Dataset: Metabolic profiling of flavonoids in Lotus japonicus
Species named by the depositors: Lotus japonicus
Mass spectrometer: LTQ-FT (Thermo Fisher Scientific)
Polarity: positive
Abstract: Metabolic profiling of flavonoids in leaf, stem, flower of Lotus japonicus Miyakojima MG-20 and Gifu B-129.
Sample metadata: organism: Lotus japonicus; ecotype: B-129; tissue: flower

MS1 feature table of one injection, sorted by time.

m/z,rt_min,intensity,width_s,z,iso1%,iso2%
525.166,6.75,2.4e4,11,2,57,-
829.247,6.75,2.3e4,8,-,-,-
867.231,6.76,8.3e4,3,-,-,-
658.189,6.76,2.3e4,8,-,-,-
252.096,6.76,1.8e4,7,-,-,-
383.083,6.77,8.0e4,3,-,-,-
705.181,6.77,4.8e4,2,-,-,-
1101.659,6.77,2.4e4,4,-,-,-
1124.631,6.77,2.1e4,3,-,-,-
631.148,6.78,7.3e4,7,1,25,-
754.261,6.78,3.7e4,6,1,33,-
593.192,6.78,2.5e4,9,-,-,-
973.255,6.78,2.5e4,7,1,37,-
829.749,6.78,2.2e4,6,-,-,-
957.277,6.78,1.9e4,8,1,48,-
534.158,6.80,2.1e4,3,-,-,-
365.105,6.83,4.7e4,8,-,-,-
249.206,6.83,2.5e4,3,-,-,-
903.249,6.84,5.3e4,8,1,31,-
1027.382,6.86,3.6e4,9,1,49,-
452.129,6.86,1.7e4,12,-,-,-
371.102,6.87,1.7e4,7,-,-,-
610.218,6.88,6.9e4,4,-,-,-
561.134,6.88,4.5e4,4,-,-,-
1065.337,6.89,2.3e4,7,1,46,-
785.240,6.89,2.2e4,7,2,66,-
1119.725,6.89,2.2e4,25,1,48,-
569.826,6.89,1.8e4,22,2,67,-
543.132,6.92,5.2e4,7,1,18,-
365.105,6.97,3.3e4,8,-,-,-
511.106,7.01,2.1e4,8,-,-,-
605.123,7.01,1.9e4,7,-,-,-
629.132,7.04,3.4e4,6,-,-,-
609.269,7.05,1.0e5,3,-,-,-
473.082,7.05,5.7e4,3,-,-,-
1142.657,7.05,2.6e4,16,-,-,-
249.037,7.06,4.7e4,4,-,-,-
608.203,7.06,1.8e4,4,-,-,-
566.174,7.06,1.7e4,5,-,-,-
443.137,7.06,1.7e4,4,-,-,-
378.035,7.07,3.9e4,19,-,-,-
821.197,7.07,3.1e4,3,-,-,-
459.104,7.08,9.3e4,2,-,-,-
744.078,7.08,6.0e4,3,-,-,-
445.193,7.09,6.3e4,5,-,-,-
645.164,7.11,8.8e4,6,-,-,-
607.208,7.11,3.8e4,5,-,-,-
452.116,7.11,1.7e4,4,-,-,-
643.148,7.12,3.4e4,6,-,-,-
624.235,7.12,3.2e4,5,-,-,-
332.058,7.12,2.3e4,4,-,-,-
683.143,7.12,1.8e4,5,-,-,-
340.124,7.14,2.2e4,5,-,-,-
671.143,7.15,1.9e4,4,-,-,-
361.052,7.16,7.1e4,5,-,-,-
201.123,7.17,2.3e4,4,-,-,-
287.162,7.19,5.2e4,3,-,-,-
249.206,7.21,2.6e4,17,-,-,-
1123.634,7.22,6.4e4,4,-,-,-
381.079,7.23,7.8e4,5,1,16,-
1124.631,7.24,7.6e4,4,-,-,-
377.038,7.27,7.9e4,4,-,-,-
460.202,7.31,7.3e4,12,1,18,-
569.826,7.31,1.9e4,206,2,54,-
1123.637,7.33,8.4e4,6,-,-,-
613.159,7.34,3.8e4,10,-,-,-
609.267,7.36,9.2e4,3,-,-,-
809.396,7.37,1.8e4,10,-,-,-
365.102,7.38,9.1e4,2,-,-,-
1141.657,7.38,6.2e4,206,1,32,-
366.285,7.38,3.1e4,13,-,-,-
249.206,7.40,1.8e4,3,-,-,-
515.092,7.41,2.7e4,3,-,-,-
360.150,7.41,3.7e4,18,-,-,-
1218.773,7.41,2.0e4,18,1,59,-
483.107,7.42,3.0e4,3,-,-,-
378.035,7.43,3.6e4,7,-,-,-
249.206,7.46,1.9e4,5,-,-,-
324.237,7.47,2.5e4,3,-,-,-
378.035,7.51,5.0e4,5,-,-,-
382.083,7.51,1.9e4,39,-,-,-
365.105,7.52,3.0e4,10,-,-,-
249.206,7.54,2.4e4,17,-,-,-
704.213,7.54,2.0e4,10,-,-,-
915.213,7.54,1.7e4,11,-,-,-
379.037,7.55,1.7e4,5,-,-,-
1125.635,7.55,1.6e4,2,-,-,-
376.038,7.57,5.2e4,44,-,-,-
308.091,7.58,5.3e4,3,-,-,-
360.150,7.59,5.8e4,17,-,-,-
707.221,7.60,1.8e4,39,-,-,-
362.094,7.61,4.1e4,3,-,-,-
379.885,7.61,3.9e4,5,-,-,-
380.032,7.63,1.7e4,40,-,-,-
308.090,7.71,7.5e4,2,-,-,-
378.035,7.73,4.9e4,15,-,-,-
365.105,7.73,3.5e4,10,-,-,-
611.287,7.75,2.5e4,3,-,-,-
212.115,7.78,7.2e4,4,-,-,-
308.091,7.84,2.5e4,7,-,-,-
249.206,7.84,2.5e4,6,-,-,-
1124.637,7.85,1.1e5,3,-,-,-
360.150,7.85,5.4e4,34,-,-,-
365.105,7.85,2.9e4,6,-,-,-
1123.635,7.88,9.7e4,4,-,-,-
610.274,7.93,6.3e4,5,-,-,-
378.035,7.93,3.8e4,8,-,-,-
533.154,7.94,2.2e4,5,-,-,-
376.038,7.95,4.7e4,18,-,-,-
249.206,7.96,2.3e4,8,-,-,-
378.035,8.01,4.1e4,4,-,-,-
249.206,8.01,2.1e4,3,-,-,-
379.040,8.02,2.8e4,3,-,-,-
609.264,8.04,1.2e5,4,-,-,-
1123.607,8.05,1.1e5,4,-,-,-
360.143,8.08,1.0e5,5,-,-,-
379.039,8.08,3.7e4,3,-,-,-
249.206,8.10,2.0e4,6,-,-,-
378.035,8.12,4.1e4,22,-,-,-
365.106,8.14,1.0e5,3,-,-,-
379.883,8.19,6.8e4,3,-,-,-
249.206,8.20,2.2e4,6,-,-,-
650.207,8.23,2.1e4,29,-,-,-
266.232,8.23,1.6e4,8,-,-,-
308.091,8.24,8.6e4,14,-,-,-
379.881,8.27,4.3e4,5,-,-,-
249.206,8.28,2.2e4,4,-,-,-
376.038,8.31,3.9e4,8,-,-,-
610.266,8.35,5.3e4,5,-,-,-
382.082,8.36,2.9e4,3,-,-,-
308.091,8.37,9.4e4,23,1,13,-
249.206,8.37,2.3e4,8,-,-,-
609.261,8.39,1.2e5,4,-,-,-
287.160,8.44,4.0e4,3,-,-,-
382.084,8.47,2.3e4,3,-,-,-
360.150,8.48,3.1e4,4,-,-,-
346.046,8.50,1.8e4,5,-,-,-
1140.581,8.52,9.0e4,4,-,-,-
365.107,8.54,9.3e4,3,-,-,-
376.038,8.54,4.0e4,16,-,-,-
378.035,8.56,4.3e4,18,-,-,-
360.150,8.56,3.2e4,5,-,-,-
610.271,8.60,3.9e4,4,-,-,-
249.206,8.60,2.3e4,7,-,-,-
1102.658,8.61,2.9e4,2,-,-,-
365.103,8.63,7.4e4,3,-,-,-
249.206,8.65,2.6e4,7,-,-,-
382.083,8.66,2.5e4,5,-,-,-
1124.629,8.68,7.1e4,3,-,-,-
1119.687,8.74,1.9e4,4,-,-,-
381.080,8.75,1.1e5,6,-,-,-
360.150,8.76,3.7e4,13,-,-,-
308.091,8.76,3.0e4,10,-,-,-
1124.639,8.85,1.1e5,4,-,-,-
249.206,8.87,2.6e4,5,1,17,-
360.150,8.92,3.2e4,14,-,-,-
1123.642,8.93,1.1e5,2,-,-,-
378.035,8.93,4.0e4,15,-,-,-
365.105,8.99,9.8e4,3,-,-,-
249.206,9.07,2.3e4,9,1,23,-
381.079,9.08,9.0e4,5,-,-,-
376.038,9.09,4.2e4,28,-,-,-
610.268,9.10,5.0e4,5,-,-,-
570.326,9.10,1.8e4,20,-,-,-
360.150,9.14,3.5e4,12,-,-,-
249.206,9.14,2.0e4,4,-,-,-
613.157,9.21,2.8e4,3,-,-,-
377.040,9.21,2.3e4,3,-,-,-
379.038,9.22,4.0e4,3,-,-,-
249.206,9.28,2.3e4,8,-,-,-
376.038,9.29,3.5e4,4,-,-,-
381.079,9.31,2.9e4,7,-,-,-
1140.611,9.32,7.9e4,4,-,-,-
287.162,9.32,4.0e4,3,-,-,-
360.150,9.37,2.9e4,14,-,-,-
249.206,9.42,2.2e4,9,-,-,-
1123.638,9.43,1.0e5,3,-,-,-
376.038,9.43,3.9e4,18,1,21,103
287.163,9.46,2.7e4,4,-,-,-
1141.612,9.46,1.8e4,5,-,-,-
609.272,9.49,9.6e4,3,-,-,-
207.159,9.49,7.4e4,3,-,-,-
1140.604,9.49,6.0e4,3,-,-,-
360.150,9.53,2.9e4,8,-,-,-
235.179,9.54,1.0e5,5,-,-,-
561.839,9.56,1.8e4,152,-,-,-
378.035,9.57,3.7e4,18,-,-,-
381.077,9.58,7.0e4,3,-,-,-
249.206,9.59,2.5e4,8,-,-,-
1125.614,9.60,4.9e4,4,-,-,-
348.067,9.62,3.1e4,3,-,-,-
361.152,9.63,1.9e4,2,-,-,-
266.232,9.65,1.7e4,4,-,-,-
609.264,9.66,9.2e4,4,-,-,-
360.150,9.69,2.8e4,19,-,-,-
249.206,9.70,2.1e4,3,-,-,-
379.879,9.71,4.7e4,4,-,-,-
365.107,9.73,6.5e4,3,-,-,-
249.206,9.75,2.7e4,3,-,-,-
271.190,9.77,8.5e4,3,-,-,-
376.038,9.79,3.7e4,31,-,-,-
609.267,9.85,1.1e5,4,1,31,-
1140.591,9.88,1.0e5,5,-,-,-
249.206,9.89,2.5e4,5,-,-,-
379.038,9.93,1.8e4,3,-,-,-
561.839,10.03,1.7e4,32,-,-,-
609.268,10.04,1.1e5,4,-,-,-
360.151,10.04,6.6e4,3,-,-,-
624.234,10.06,2.3e4,4,-,-,-
664.116,10.09,5.6e4,5,-,-,-
809.396,10.09,2.7e4,8,-,-,-
378.035,10.11,3.6e4,20,-,-,-
570.331,10.12,2.5e4,5,-,-,-
391.286,10.13,1.7e4,4,-,-,-
360.150,10.16,1.8e4,8,-,-,-
266.232,10.20,1.7e4,13,-,-,-
650.207,10.22,1.7e4,10,-,-,-
378.035,10.23,3.9e4,8,1,20,-
376.038,10.25,3.7e4,10,-,-,-
615.175,10.26,1.7e4,8,-,-,-
1124.646,10.27,7.6e4,3,-,-,-
1125.632,10.32,4.3e4,4,-,-,-
1140.609,10.35,6.7e4,2,-,-,-
609.268,10.37,9.8e4,4,-,-,-
249.206,10.37,2.1e4,4,-,-,-
376.038,10.39,3.6e4,9,1,22,99
309.094,10.40,4.1e4,3,-,-,-
271.187,10.43,7.0e4,3,-,-,-
609.269,10.45,7.6e4,3,-,-,-
249.206,10.47,2.5e4,5,-,-,-
1124.640,10.48,1.1e5,5,-,-,-
376.038,10.51,4.0e4,8,-,-,-
561.839,10.53,1.7e4,8,-,-,-
360.150,10.55,1.9e4,21,-,-,-
381.081,10.57,5.2e4,3,-,-,-
482.107,10.59,7.0e4,8,-,-,-
1125.640,10.60,6.2e4,3,-,-,-
561.839,10.62,2.0e4,14,-,-,-
378.033,10.63,9.2e4,3,-,-,-
376.038,10.67,4.1e4,7,-,-,-
210.061,10.73,2.1e4,6,-,-,-
409.017,10.74,3.8e4,3,-,-,-
438.980,10.76,1.8e4,18,-,-,-
383.064,10.79,2.2e4,3,-,-,-
378.035,10.81,4.5e4,10,1,22,-
407.043,10.81,2.2e4,17,-,-,-
540.612,10.81,2.1e4,14,3,71,-
404.035,10.83,2.6e4,15,-,-,-
249.206,10.83,2.3e4,4,-,-,-
365.095,10.84,3.9e4,4,-,-,-
407.031,10.85,4.8e4,3,-,-,-
377.042,10.85,4.0e4,3,-,-,-
381.081,10.85,3.4e4,3,-,-,-
1102.698,10.86,9.5e4,107,-,-,-
376.038,10.86,4.6e4,6,-,-,-
615.035,10.86,4.5e4,21,-,-,-
365.104,10.87,3.4e4,3,-,-,-
551.351,10.87,3.0e4,24,-,-,-
210.061,10.87,2.2e4,5,-,-,-
380.032,10.88,6.2e4,3,-,-,-
437.972,10.90,4.8e4,9,-,-,-
249.206,10.95,2.1e4,5,-,-,-
407.028,10.96,4.1e4,3,-,-,-
1125.631,10.98,3.8e4,3,-,-,-
360.150,10.98,1.8e4,5,-,-,-
230.990,10.99,8.8e4,3,-,-,-
381.079,10.99,4.0e4,4,-,-,-
409.020,11.01,3.9e4,4,-,-,-
308.024,11.02,9.8e4,3,-,-,-
1139.605,11.02,2.3e4,4,-,-,-
308.092,11.10,6.1e4,5,-,-,-
249.206,11.11,2.0e4,5,-,-,-
360.150,11.11,1.9e4,5,-,-,-
814.987,11.14,2.4e4,49,1,38,-
1119.725,11.17,3.7e4,113,-,-,-
378.035,11.19,4.4e4,23,-,-,-
249.206,11.19,2.3e4,6,-,-,-
360.150,11.19,1.9e4,8,-,-,-
379.038,11.24,3.2e4,3,-,-,-
249.206,11.30,2.0e4,3,-,-,-
360.150,11.30,1.9e4,9,-,-,-
365.106,11.32,4.4e4,3,-,-,-
1139.650,11.33,8.9e4,23,1,65,23
376.038,11.33,4.1e4,15,-,-,-
561.839,11.33,2.0e4,41,1,32,-
249.206,11.34,2.5e4,4,-,-,-
271.189,11.38,5.7e4,3,-,-,-
816.984,11.42,2.9e4,47,-,-,-
551.850,11.43,1.9e4,2,-,-,-
437.973,11.45,2.7e4,3,-,-,-
381.079,11.48,5.9e4,3,-,-,-
611.288,11.49,2.0e4,4,-,-,-
376.038,11.50,4.5e4,15,-,-,-
378.035,11.50,4.4e4,23,-,-,-
360.150,11.50,2.1e4,7,-,-,-
249.206,11.52,2.6e4,9,-,-,-
210.061,11.52,1.7e4,8,-,-,-
360.150,11.55,1.8e4,27,-,-,-
409.018,11.56,4.2e4,3,-,-,-
615.035,11.56,5.0e4,14,1,22,-
407.043,11.58,2.0e4,14,-,-,-
609.272,11.59,9.9e4,3,-,-,-
438.982,11.59,4.9e4,3,-,-,-
249.206,11.61,2.1e4,6,-,-,-
407.029,11.62,4.6e4,3,-,-,-
381.131,11.64,5.1e4,3,-,-,-
599.058,11.64,2.2e4,4,-,-,-
610.275,11.67,3.2e4,3,-,-,-
609.264,11.68,1.1e5,4,-,-,-
540.948,11.71,1.7e4,4,-,-,-
376.038,11.75,3.9e4,29,-,-,-
810.386,11.76,5.2e4,3,-,-,-
378.035,11.78,4.1e4,11,1,17,-
249.206,11.78,2.6e4,7,-,-,-
609.267,11.87,1.2e5,3,-,-,-
381.082,11.93,4.8e4,3,-,-,-
266.232,11.99,1.7e4,4,-,-,-
249.206,12.02,2.6e4,8,-,-,-
271.188,12.04,5.2e4,3,-,-,-
381.078,12.04,2.6e4,3,-,-,-
378.035,12.08,3.3e4,9,-,-,-
322.106,12.09,9.5e4,3,-,-,-
365.106,12.09,5.0e4,3,-,-,-
348.069,12.14,3.2e4,7,-,-,-
378.035,12.14,3.6e4,11,-,-,-
1125.635,12.15,4.7e4,4,-,-,-
332.097,12.17,6.1e4,3,-,-,-
1140.618,12.18,5.9e4,3,-,-,-
322.106,12.21,2.9e4,7,-,-,-
266.232,12.21,1.8e4,9,-,-,-
381.077,12.23,2.2e4,4,-,-,-
540.610,12.23,1.9e4,3,-,-,-
376.038,12.24,3.8e4,8,-,-,-
249.206,12.27,2.3e4,4,-,-,-
1140.610,12.28,5.5e4,2,-,-,-
379.037,12.29,2.3e4,3,-,-,-
378.035,12.33,3.5e4,5,-,-,-
810.390,12.34,5.8e4,4,-,-,-
1141.617,12.36,3.1e4,5,-,-,-
1102.647,12.40,2.7e4,2,-,-,-
249.206,12.41,2.7e4,6,-,-,-
249.206,12.46,2.0e4,7,-,-,-
295.113,12.49,2.9e4,3,-,-,-
609.269,12.50,1.1e5,3,-,-,-
811.919,12.56,1.8e4,13,-,-,-
376.038,12.57,4.0e4,23,-,-,-
349.033,12.57,2.2e4,28,-,-,-
379.040,12.59,3.0e4,3,-,-,-
381.080,12.59,2.0e4,4,-,-,-
528.125,12.61,3.0e4,2,-,-,-
249.206,12.67,1.8e4,7,-,-,-
562.341,12.69,1.9e4,51,-,-,-
378.035,12.71,4.3e4,23,-,-,-
615.157,12.72,2.3e4,8,-,-,-
295.113,12.75,5.6e4,17,-,-,-
357.028,12.78,3.8e4,3,-,-,-
333.069,12.78,1.8e4,7,-,-,-
376.038,12.80,4.7e4,25,-,-,-
378.035,12.80,3.7e4,8,-,-,-
249.206,12.82,1.8e4,7,-,-,-
317.095,12.83,1.0e5,25,1,13,-
295.113,12.83,7.6e4,8,1,12,-
279.155,12.86,9.8e4,10,1,12,-
333.069,12.86,2.3e4,6,-,-,-
249.206,12.89,1.7e4,5,-,-,-
1139.611,12.90,5.5e4,3,-,-,-
377.043,12.93,3.6e4,3,-,-,-
249.206,12.94,2.2e4,3,-,-,-
1142.658,12.94,1.6e4,36,-,-,-
627.174,12.99,5.9e4,20,-,-,-
377.042,13.01,5.1e4,3,-,-,-
474.218,13.07,2.8e4,9,1,23,-
609.267,13.09,1.1e5,5,-,-,-
380.301,13.11,5.2e4,12,1,25,-
338.253,13.11,1.7e4,10,-,-,-
1232.789,13.14,7.9e4,12,1,69,30
376.038,13.19,4.9e4,6,-,-,-
398.202,13.19,1.8e4,8,-,-,-
1102.469,13.22,5.4e4,3,-,-,-
245.077,13.22,1.7e4,7,-,-,-
496.122,13.23,6.6e4,8,-,-,-
1125.638,13.25,7.0e4,4,-,-,-
376.038,13.25,6.7e4,6,-,-,-
610.274,13.30,7.5e4,3,-,-,-
322.105,13.30,3.0e4,5,-,-,-
344.155,13.30,2.1e4,8,-,-,-
249.206,13.32,2.6e4,10,-,-,-
376.038,13.33,5.6e4,4,-,-,-
365.085,13.34,6.9e4,3,-,-,-
1119.725,13.35,4.9e4,38,1,44,13
335.030,13.40,4.5e4,4,-,-,-
376.038,13.41,5.9e4,4,-,-,-
483.065,13.41,4.1e4,32,-,-,-
378.035,13.43,5.4e4,5,-,-,-
249.206,13.47,2.1e4,5,-,-,-
321.038,13.50,3.5e4,4,-,-,-
669.183,13.53,2.2e4,17,-,-,-
387.224,13.54,1.6e4,8,-,-,-
664.229,13.55,4.8e4,19,-,-,-
814.987,13.55,3.7e4,29,1,39,102
